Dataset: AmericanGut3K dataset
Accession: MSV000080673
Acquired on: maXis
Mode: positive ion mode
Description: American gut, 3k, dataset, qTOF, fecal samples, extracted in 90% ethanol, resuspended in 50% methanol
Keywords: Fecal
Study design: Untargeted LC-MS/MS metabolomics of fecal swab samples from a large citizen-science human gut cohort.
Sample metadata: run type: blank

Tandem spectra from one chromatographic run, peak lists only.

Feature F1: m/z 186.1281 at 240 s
93.0362=7 107.0477=8 110.0311=7 122.0169=7 123.0850=4 127.0931=22 128.0617=9 128.0946=4 145.1049=41 147.1046=5 151.1484=10 153.1246=6 163.0153=8 163.1149=100 164.1144=17 165.1356=8 181.1252=22 186.1299=9

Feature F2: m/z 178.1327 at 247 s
91.0518=28 116.0041=56 119.0467=100 120.0531=40 135.9267=42 136.9306=47 151.0785=44 155.9674=58

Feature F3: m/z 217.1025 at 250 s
145.9832=7 156.0223=6 159.0821=5 169.9937=10 177.8877=5 186.0747=11 199.0916=8 217.1033=100

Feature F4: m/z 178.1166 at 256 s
84.9606=18 119.0492=100 136.9235=16 150.9706=24

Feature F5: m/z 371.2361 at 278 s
95.0161=12 125.0135=9 125.0967=7 131.0598=9 175.0392=7 212.9135=12 225.0935=7 294.9835=11 307.8857=9 313.1093=17 323.3642=9 329.1782=11 339.9982=8 353.1410=10 358.0133=12 369.1845=12 369.2349=20 371.2393=100

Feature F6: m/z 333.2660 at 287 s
113.0946=13 121.0981=6 135.1194=9 141.0917=7 145.1181=6 147.1189=5 167.1454=6 169.1185=9 177.0867=7 179.1704=5 279.2312=100 280.2325=12 284.9284=5 287.1347=6 297.0324=6 297.2464=10 298.2483=13 314.2321=7

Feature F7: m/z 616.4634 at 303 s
117.0906=100 175.1319=74 227.9385=36 243.9412=81 245.9401=51 246.9224=59 254.9299=42 267.9373=59 269.9371=43 287.9511=67 289.9417=38 290.9251=41 291.2167=33 292.9219=36 329.9589=69 600.4365=69 604.4041=36 616.4551=88

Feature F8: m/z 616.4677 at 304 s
117.0923=50 210.9201=30 228.9736=27 243.9382=39 245.9380=66 246.9186=52 247.0912=25 269.9328=32 285.9614=28 287.9426=35 290.9293=24 331.9548=31 351.9554=47 393.9712=41 413.9789=100 475.9971=26 540.0065=32 616.4702=63

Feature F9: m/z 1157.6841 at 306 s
145.0135=20 169.0975=22 187.1145=23 212.1585=19 214.0830=25 232.0991=28 321.1512=31 338.2103=21 425.2336=43 470.2553=31 538.3275=30 601.3364=21 669.4119=36 883.8789=25 945.5310=30 989.3078=19 1078.5258=21 1157.6837=100

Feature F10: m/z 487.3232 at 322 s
138.9032=9 160.0667=6 165.0101=11 172.0115=8 173.0824=12 178.1194=7 275.9312=9 419.2032=7 437.1793=6 442.1989=7 443.0533=9 443.2126=6 446.9758=7 449.1999=8 466.0099=8 466.2368=6 483.1931=6 487.3255=100

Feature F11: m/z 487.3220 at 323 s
217.9557=6 233.1595=6 248.0661=9 255.9960=6 289.1758=9 320.0967=8 342.2386=10 348.9904=6 351.2120=8 371.7190=6 394.7764=8 400.0647=7 410.1501=6 437.1875=9 443.0399=6 447.2880=9 467.7702=11 487.3239=100

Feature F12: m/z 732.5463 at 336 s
118.0936=11 233.1519=8 234.1802=8 292.0390=8 292.2256=14 328.8411=13 349.2573=8 369.0591=12 425.3100=9 442.8602=10 626.0900=9 628.5098=9 666.8655=8 685.3958=8 689.6624=10 690.9496=11 716.5246=12 732.5549=100

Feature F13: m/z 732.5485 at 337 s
117.0556=11 117.0896=11 173.1232=12 175.1380=6 243.9129=7 295.2259=7 331.8754=6 354.8394=8 407.3080=18 474.7828=9 571.2242=6 643.9824=6 678.3398=7 679.4663=9 715.5299=11 717.5526=8 730.2781=6 732.5522=100

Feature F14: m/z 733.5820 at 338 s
100.8564=45 117.0890=40 175.1367=93 383.1495=35 435.0358=25 449.2141=26 463.2260=33 468.9874=25 526.9526=24 563.3826=46 597.0051=35 608.1475=41 667.0238=29 711.0707=38 715.5294=100 716.0146=35 716.5325=93 732.0273=25

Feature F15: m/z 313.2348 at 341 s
141.1288=6 160.9956=10 171.0081=9 201.1529=7 225.0784=7 250.0325=5 253.0746=13 254.1397=6 279.2296=20 280.2332=7 295.1588=5 297.2203=6 308.8904=6 311.3093=6 313.2371=100

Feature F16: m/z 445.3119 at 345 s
143.0868=7 167.0732=8 241.1284=6 243.8523=6 337.0857=10 352.9784=11 371.2198=7 378.8556=6 385.1761=5 403.0585=12 407.3190=6 409.9146=11 417.4597=12 421.0575=5 427.2870=6 443.2483=5 443.2947=5 445.3143=100

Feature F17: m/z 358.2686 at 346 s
81.0677=48 111.1098=73 115.9612=57 168.9009=40 191.1432=55 225.0424=53 265.2459=57 324.8502=100 332.3111=53 341.2497=68

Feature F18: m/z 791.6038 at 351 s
117.0907=67 164.9230=22 166.9819=41 233.1749=27 235.1821=22 253.1247=32 291.2164=35 349.2497=28 375.2392=29 384.2505=23 524.2187=21 528.9496=22 633.8008=28 640.4580=22 643.9774=30 773.5685=100 775.5565=26 791.5961=77

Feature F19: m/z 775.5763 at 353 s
115.0753=9 117.0899=100 118.0973=13 175.1381=31 232.1590=7 233.1699=14 235.1735=17 291.2197=16 292.2092=8 349.2800=10 408.2978=7 417.2282=7 425.3109=16 465.3401=8 466.3068=7 539.1085=7 734.6356=11 773.5699=12

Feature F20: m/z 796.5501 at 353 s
182.0761=3 239.0081=3 262.9330=5 329.1546=5 357.2603=4 437.4907=5 446.0058=3 471.1714=3 674.8869=4 686.8662=4 700.8538=4 711.0966=3 763.8050=4 781.3377=3 792.5778=4 793.5026=3 793.6159=3 796.5507=100

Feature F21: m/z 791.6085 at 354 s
117.0924=100 128.1183=45 175.1342=100 233.1765=30 291.2151=40 292.2280=27 437.1904=27 465.7869=29 504.6819=27 546.2540=48 554.9739=32 639.4821=48 641.0119=28 729.9160=28 751.0050=28 752.1835=32 773.5704=61 774.5424=35

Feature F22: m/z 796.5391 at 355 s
189.0102=5 189.1237=6 193.1350=8 195.9126=8 362.1884=5 424.9034=11 437.1972=6 471.1816=5 485.1403=7 512.0555=7 696.0282=6 711.0154=5 731.3120=5 737.3772=8 752.9709=5 757.0410=6 793.8170=11 796.5476=100

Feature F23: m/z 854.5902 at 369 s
161.1307=11 217.0439=8 277.0091=7 340.8391=9 342.0517=11 358.4196=16 466.9086=7 608.0557=9 617.9399=10 726.9863=7 774.7836=7 784.3750=16 798.0794=9 809.9911=7 829.1792=7 838.3051=9 849.9080=7 854.5834=100

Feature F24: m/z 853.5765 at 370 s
142.9275=4 218.9218=4 245.7994=5 430.2750=5 436.8954=4 455.8965=4 487.0870=4 493.2397=4 515.3574=4 731.4495=7 760.9896=6 787.0262=5 807.9976=4 834.8456=5 849.6348=8 849.9875=6 850.6581=7 853.5847=100

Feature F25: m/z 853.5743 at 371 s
175.1449=14 233.1528=9 319.2271=8 385.1784=6 393.7715=9 432.0435=9 536.6895=7 623.0137=6 684.9956=7 748.1308=6 784.9073=6 792.2413=7 808.3737=7 816.0229=8 849.6375=9 850.6353=11 851.5676=6 853.5858=100

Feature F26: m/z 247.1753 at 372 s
97.1015=5 124.0881=100 148.0884=10 166.1199=14 203.0899=7 214.0081=8 225.0153=10

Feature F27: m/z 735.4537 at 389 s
80.9466=10 230.9727=14 243.2735=9 340.9831=10 354.0593=9 435.2957=7 550.3522=7 622.9833=8 631.4189=20 681.0201=7 686.0044=6 690.4538=16 693.3870=9 696.3096=9 731.5146=14 732.4690=6 732.8675=9 735.4514=100

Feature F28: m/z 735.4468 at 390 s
180.1602=5 229.1951=8 411.0367=4 438.2666=5 589.3780=4 601.3871=12 689.4536=12 693.4575=4 710.9273=6 731.8774=4 733.4360=5 735.4528=100

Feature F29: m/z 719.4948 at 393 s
130.0934=9 280.9818=6 310.9971=7 315.1909=10 325.0096=7 357.2130=5 392.7924=10 398.1394=5 458.9906=7 618.0955=7 671.7213=7 678.4637=9 700.5627=6 709.2382=11 710.9637=5 711.9946=6 715.5490=6 719.4897=100

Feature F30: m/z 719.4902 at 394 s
159.1446=5 208.0356=5 242.2856=5 279.2009=5 298.9947=5 347.1974=7 474.8147=4 481.9121=9 483.0555=4 527.0449=5 536.1716=5 548.9855=4 584.9568=5 670.1736=5 716.3268=4 716.5172=4 719.4959=100

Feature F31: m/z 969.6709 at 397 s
99.0804=11 204.9885=8 293.1331=9 311.2814=6 330.2090=6 472.9203=7 473.0076=6 476.3952=8 484.0003=5 497.2841=11 561.6861=7 625.0469=6 696.5953=6 751.5687=6 918.5419=11 949.0956=7 966.7102=8 969.6764=100

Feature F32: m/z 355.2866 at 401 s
75.0254=12 107.0534=11 113.0755=10 134.0232=18 134.9992=12 148.0843=12 161.0918=13 164.9334=19 225.2074=12 226.1101=17 243.2243=17 314.2999=12 331.3088=100 332.3004=26 332.3255=23 333.3084=14 337.2049=11 349.3155=17

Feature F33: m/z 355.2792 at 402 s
77.0064=9 82.9410=8 85.0480=10 95.0135=8 99.0627=9 109.1008=8 117.0721=20 131.0902=9 223.1992=8 234.2049=8 290.8973=8 295.2827=8 300.1847=11 313.1715=7 331.3110=15 332.3110=15 353.1502=15 355.2793=100

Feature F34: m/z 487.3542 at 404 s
101.0960=5 186.0945=12 205.0417=7 229.2354=6 256.9992=6 261.1861=5 283.7533=8 360.7895=6 436.3652=9 485.3830=5 487.3576=100

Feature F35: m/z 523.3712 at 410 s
80.9479=30 101.0603=41 117.0905=78 140.9574=30 186.1234=53 215.1525=80 244.1671=44 292.2372=28 313.1971=42 313.9409=25 327.2051=43 379.2626=25 381.2871=48 385.3273=30 463.2626=26 477.0389=32 509.4120=100 521.3103=43

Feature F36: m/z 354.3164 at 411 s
77.0044=33 77.0202=15 80.9488=22 91.0555=13 99.0624=18 101.0404=20 107.0367=19 109.0993=11 117.0761=27 237.1842=12 295.2816=14 313.2951=44 314.2913=11 321.0974=12 331.3012=100 332.3040=29 349.3161=28 354.3194=99

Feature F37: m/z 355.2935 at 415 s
77.0059=73 100.0807=38 107.0528=49 114.0779=24 117.0524=20 117.0745=55 131.0895=23 147.0860=34 161.1023=23 184.8918=20 230.1474=18 239.1333=21 313.2371=18 313.2824=27 331.3126=100 332.2916=37 333.3018=33 349.3020=34

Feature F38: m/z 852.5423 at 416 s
88.0463=11 133.1013=22 203.1187=19 255.0920=16 268.0023=11 271.1594=16 355.2810=13 389.2266=18 429.2908=13 547.1277=13 576.0193=16 633.3820=17 666.0288=20 749.5128=21 806.5485=27 848.6928=18 849.5776=13 852.5388=100

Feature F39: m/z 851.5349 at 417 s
141.9839=6 263.0365=5 272.8882=5 286.8426=5 345.2440=6 356.2534=5 384.2481=6 435.3010=7 569.4067=6 578.9980=5 678.1527=6 754.3654=7 805.5142=9 806.5287=9 847.5587=7 847.5955=6 849.5782=6 851.5283=100

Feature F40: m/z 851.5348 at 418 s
87.0458=12 117.0882=7 294.9885=9 310.1372=6 312.1821=5 369.1240=6 372.9692=7 405.8369=9 427.2541=7 528.8636=6 545.8607=6 805.5309=9 806.5483=6 808.9877=10 847.5829=13 848.2963=7 848.5887=12 851.5415=100

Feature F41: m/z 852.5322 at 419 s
88.0471=15 219.0433=9 245.0150=12 355.2368=11 443.7599=9 484.7292=12 538.8778=10 595.2702=10 790.9855=10 791.4585=10 793.5049=9 805.5502=13 806.5237=20 812.4029=12 819.5295=14 824.4431=12 848.6737=10 852.5418=100

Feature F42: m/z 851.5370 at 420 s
163.1539=8 203.0899=9 271.1613=7 401.1274=6 503.9534=6 667.9399=5 671.5247=7 716.4955=6 734.1212=7 759.5302=6 805.5166=5 806.5260=11 807.5309=10 817.9980=5 821.4677=11 847.5811=5 849.2031=5 851.5366=100

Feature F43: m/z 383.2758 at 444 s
82.9471=4 129.0741=6 184.8914=5 190.9698=5 199.1233=5 202.1446=5 203.1312=5 211.2478=9 253.1242=8 327.3030=5 336.3352=8 365.2433=6 381.1243=5 381.2036=6 381.2721=11 381.3311=13 383.2780=100

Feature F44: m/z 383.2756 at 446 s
77.0015=9 87.0421=7 96.0185=6 252.8824=6 316.8979=7 322.8089=6 381.2029=4 383.2776=100

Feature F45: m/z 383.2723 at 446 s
142.9306=8 145.0440=11 147.1167=9 159.1192=11 165.1626=6 195.1194=9 282.1602=10 299.2693=8 312.8376=5 337.3333=5 381.3249=10 383.2762=100

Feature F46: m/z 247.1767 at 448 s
124.0876=100 125.0823=8 148.0870=6 155.1082=8 165.1162=9 167.1772=7 189.1035=4 206.1469=15 207.1473=13 220.9510=7

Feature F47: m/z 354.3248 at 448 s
77.0036=15 89.0429=7 95.0175=9 113.0749=16 114.0748=9 117.0740=41 121.0700=11 161.1019=9 207.1443=8 241.9066=12 270.8961=8 313.2999=10 331.3016=100 332.3105=24 338.3429=9 349.3098=17 350.3003=9 354.3207=46

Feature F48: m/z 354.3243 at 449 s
79.0238=11 95.0190=8 112.1139=11 115.0079=11 121.0657=11 131.0896=18 141.1147=8 167.0798=9 241.0791=10 296.1569=11 311.2758=14 313.2873=43 314.2964=12 331.2982=100 331.8217=17 332.3116=32 333.2990=12 349.3245=19

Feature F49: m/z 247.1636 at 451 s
107.0599=6 124.0865=100 125.0839=11 148.0864=7 163.0936=6 203.1365=5 207.1510=11 212.1519=9 221.1511=8 245.1642=7 247.1665=22

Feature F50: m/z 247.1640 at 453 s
83.0627=3 107.9716=5 124.0880=100 125.0904=8 185.8904=2 206.1455=11

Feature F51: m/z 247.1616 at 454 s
107.0641=5 124.0868=100 125.0889=13

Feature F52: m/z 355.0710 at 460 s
95.0164=12 117.0734=11 129.0716=13 131.0893=18 163.0562=14 230.1445=13 267.2491=12 295.2814=22 296.2828=13 313.2887=31 314.2880=14 331.3030=100 332.3043=18 333.3230=25 338.3401=28 349.3096=13 351.3015=12 353.2883=21

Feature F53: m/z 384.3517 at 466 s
86.0617=5 86.1028=4 97.1007=4 108.0883=4 123.1164=5 125.1329=4 138.1243=5 139.1457=7 202.0979=6 254.2567=4 303.3213=6 321.3125=12 338.3417=100 339.2663=5 339.3526=21 364.2812=4 366.7680=4 367.2309=4

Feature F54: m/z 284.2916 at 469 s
100.1103=36 102.0946=74 116.1084=100 171.0790=38 208.8904=57 240.2318=43 282.2519=36

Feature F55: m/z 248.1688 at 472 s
124.0866=100 125.0799=9 148.0913=10 189.1120=10 199.0255=4 206.1358=4 207.1386=3 212.1373=4 248.1695=10

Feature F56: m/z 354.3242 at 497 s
75.0262=8 131.0710=9 131.0908=8 137.0582=7 167.1174=9 191.1451=8 196.1321=10 272.8692=8 283.1879=7 301.2568=7 310.3131=10 313.2986=16 314.2857=11 314.3086=9 331.3060=100 332.3041=20 333.3080=9 344.8036=7

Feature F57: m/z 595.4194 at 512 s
87.0428=14 99.0621=12 99.0799=11 100.8742=8 117.0892=9 156.0634=9 175.1322=17 186.1276=11 188.9049=8 218.1461=9 281.1132=9 308.1238=9 310.3117=100 311.3124=36 312.3293=10 327.3404=34 485.4372=12 593.5974=56

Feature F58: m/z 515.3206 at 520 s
87.0428=55 99.0427=80 121.0634=59 208.9133=48 233.1510=48 260.0547=50 262.1646=45 282.2097=57 290.8156=52 425.2344=45 439.8280=61 448.3009=57 496.4022=68 498.3923=50 512.5054=91 513.3326=45 513.4201=55 513.5026=100

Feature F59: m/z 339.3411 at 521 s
84.0807=37 103.0853=41 111.1157=31 125.0951=89 135.1177=80 140.0629=41 153.1285=41 259.8701=39 268.2585=34 303.3082=28 321.3147=100 322.3171=28 322.7977=34 323.2234=36 339.3411=70

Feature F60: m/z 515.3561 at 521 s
87.0464=6 124.0850=6 140.9959=5 178.9490=6 255.1502=6 265.2714=7 411.2663=5 416.3574=5 417.2279=5 453.3743=5 459.3137=5 470.3487=4 483.8443=4 494.4348=4 499.0125=7 513.4109=8 513.5098=13 515.3589=100

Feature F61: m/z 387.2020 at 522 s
181.9477=5 190.8780=4 190.8981=4 196.8625=3 272.0735=3 283.1499=5 330.1980=6 339.3515=4 341.1314=4 341.1981=8 343.1032=7 367.3390=4 385.2610=27 387.1982=100

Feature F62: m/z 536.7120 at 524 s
87.0021=12 87.0495=22 162.9000=12 166.9558=13 175.0450=12 175.1325=16 191.1336=15 200.1164=18 223.0657=23 281.2994=29 282.2796=100 283.2802=29 299.3031=19 302.3066=15 357.0694=14 509.8543=12 533.3765=20 534.3587=12

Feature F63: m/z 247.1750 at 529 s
88.0754=5 89.0526=6 107.9650=5 124.0858=100 125.0900=6 141.9784=5 148.0876=11 165.1128=5 189.1085=4 206.1052=4 206.1427=11 218.8638=5

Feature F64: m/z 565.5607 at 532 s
87.0493=5 99.0799=7 117.0882=7 215.1402=8 238.0644=5 258.2642=5 281.2990=6 282.2801=56 283.2909=5 299.3054=9 300.3213=7 309.3235=11 310.3159=23 311.3122=9 327.3369=11 562.3492=8 563.3310=8 565.5662=100

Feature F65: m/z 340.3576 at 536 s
103.0844=7 110.1062=6 114.0907=9 121.0797=16 156.1357=10 186.0247=7 187.1084=11 198.1891=8 223.2307=8 284.8139=7 304.3002=10 305.1485=8 321.3142=8 324.2820=9 338.3362=32 340.3593=100

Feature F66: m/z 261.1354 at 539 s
148.9281=100 224.2066=68 231.0298=57

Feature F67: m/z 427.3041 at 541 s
108.0805=6 167.0661=6 189.0552=7 189.0868=5 190.9062=5 280.9124=7 295.1342=5 302.8181=9 342.7649=8 345.3214=5 354.3246=9 389.0069=7 391.0994=8 393.2139=5 421.8437=6 427.3049=100

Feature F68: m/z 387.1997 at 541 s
141.1339=11 149.1306=9 181.0680=9 241.1065=6 250.1801=6 335.2389=5 338.3440=7 339.3537=10 385.2568=41 387.1974=100

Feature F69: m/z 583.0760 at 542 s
101.1009=59 117.0919=51 184.0264=42 186.1234=77 215.1466=65 233.1738=61 244.1656=48 280.2629=54 282.2786=76 283.2684=62 308.2936=42 324.2896=55 325.2888=87 343.1013=46 415.1767=45 558.0015=76 580.5601=100 581.5219=46

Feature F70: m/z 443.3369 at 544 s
83.0860=11 119.0808=10 164.9243=8 192.9055=10 245.0661=8 302.1112=8 352.1941=11 353.9215=7 364.2294=8 398.2908=9 399.2292=14 400.0151=9 421.3247=13 425.3217=11 441.1484=11 443.3387=100

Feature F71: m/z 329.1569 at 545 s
153.1215=12 162.9109=6 219.1733=10 240.1247=9 268.2575=7 283.1400=6 285.1664=7 301.9302=6 311.3017=6 313.2732=5 327.1253=8 327.2542=10 329.1570=100

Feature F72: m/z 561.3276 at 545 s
87.0431=7 281.2948=16 282.2793=100 283.2849=5 299.3112=9 309.2734=2 309.3270=9 310.3104=91 311.3120=5 327.3369=21 486.1721=3 515.3163=7 559.2557=4 559.3816=28 559.4283=7 559.5134=7 559.5658=2 561.3236=23

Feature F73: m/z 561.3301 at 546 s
101.0897=2 133.1072=2 281.2959=11 282.2792=100 283.2877=3 299.3069=24 309.2899=3 309.3260=16 310.3104=92 311.3164=4 320.2964=2 327.3369=12 360.4178=2 515.3209=3 559.3846=16 559.4899=2 559.5233=5

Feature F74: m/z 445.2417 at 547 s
101.0965=8 162.9219=10 207.1365=6 327.2170=7 359.0321=8 364.3283=6 398.3290=5 399.2424=12 400.2557=5 401.7477=6 429.0865=7 436.0850=9 443.2427=8 443.2892=35 443.3332=56 445.2421=100
